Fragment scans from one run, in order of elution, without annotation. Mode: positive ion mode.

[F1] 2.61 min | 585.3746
strong (>30%): 202.1084 585.3743
medium (5-30%): 102.0904 123.1180 184.1711 203.1111 284.1803 302.2001 385.2725 402.2135
weak (<5%): 84.0818 103.0957 386.2625 403.2082 405.9339 467.3514

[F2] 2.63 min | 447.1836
strong (>30%): 447.1836
medium (5-30%): 445.1679

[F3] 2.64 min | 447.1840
strong (>30%): 447.1833
medium (5-30%): 445.1673
weak (<5%): 84.0813

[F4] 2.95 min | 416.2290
strong (>30%): 202.1080
medium (5-30%): 102.0929 115.0393 123.1173 145.0500 159.0657 203.1120 216.1236 228.1236 416.2285
weak (<5%): 84.0819 162.0755

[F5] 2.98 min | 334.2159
strong (>30%): 164.1075 215.1286
medium (5-30%): 98.0610 124.0766 125.0982 216.1314 249.1599

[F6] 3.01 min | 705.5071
strong (>30%): 129.1027
medium (5-30%): 70.0668 84.0455 84.0821 86.0974 102.0557 106.0506 130.1062 183.1498 185.0932 209.0934 213.0878 215.1398 216.1355 217.0830 226.1196 240.1351 244.1303 258.1092 313.1880 344.1293 442.2319 544.2104 585.2534
weak (<5%): 187.0724 258.1459 355.1626 543.2793

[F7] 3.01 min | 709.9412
strong (>30%): 129.1028
medium (5-30%): 70.0667 84.0455 84.0819 86.0974 101.0716 102.0556 106.0505 130.1061 183.1503 185.0927 187.0718 213.0878 215.1400 216.1356 217.0822 226.1195 240.1351 244.1307 258.1098 313.1885 344.1283 442.2322 544.2083 585.2556 655.7502 655.9496 656.3605

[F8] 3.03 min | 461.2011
strong (>30%): 459.1844 461.2012
medium (5-30%): 216.1237
weak (<5%): 84.0822 159.0708 255.0827 257.0986

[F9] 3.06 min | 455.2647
strong (>30%): 455.2656
weak (<5%): 155.0690 173.0811 239.0907

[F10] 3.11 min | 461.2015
strong (>30%): 461.2017
medium (5-30%): 459.1860
weak (<5%): 129.1013 136.0785 213.0738 285.1314 336.3651

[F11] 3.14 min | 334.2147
strong (>30%): 124.0769 164.1085
medium (5-30%): 98.0615 125.0793 165.1120 209.1297 249.1591
weak (<5%): 86.0612 136.1145

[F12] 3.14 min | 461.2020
strong (>30%): 459.1867 461.2027
weak (<5%): 120.0820 129.1046

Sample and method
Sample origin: Mus musculus
Instrument: impact
Preparation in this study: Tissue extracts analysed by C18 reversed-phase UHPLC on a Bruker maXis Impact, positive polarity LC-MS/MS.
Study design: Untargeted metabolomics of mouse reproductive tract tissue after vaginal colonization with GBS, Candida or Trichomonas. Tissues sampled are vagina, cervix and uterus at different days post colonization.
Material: uterus
Method: C18 RP-UHPLC positive maXis Impact
Keywords: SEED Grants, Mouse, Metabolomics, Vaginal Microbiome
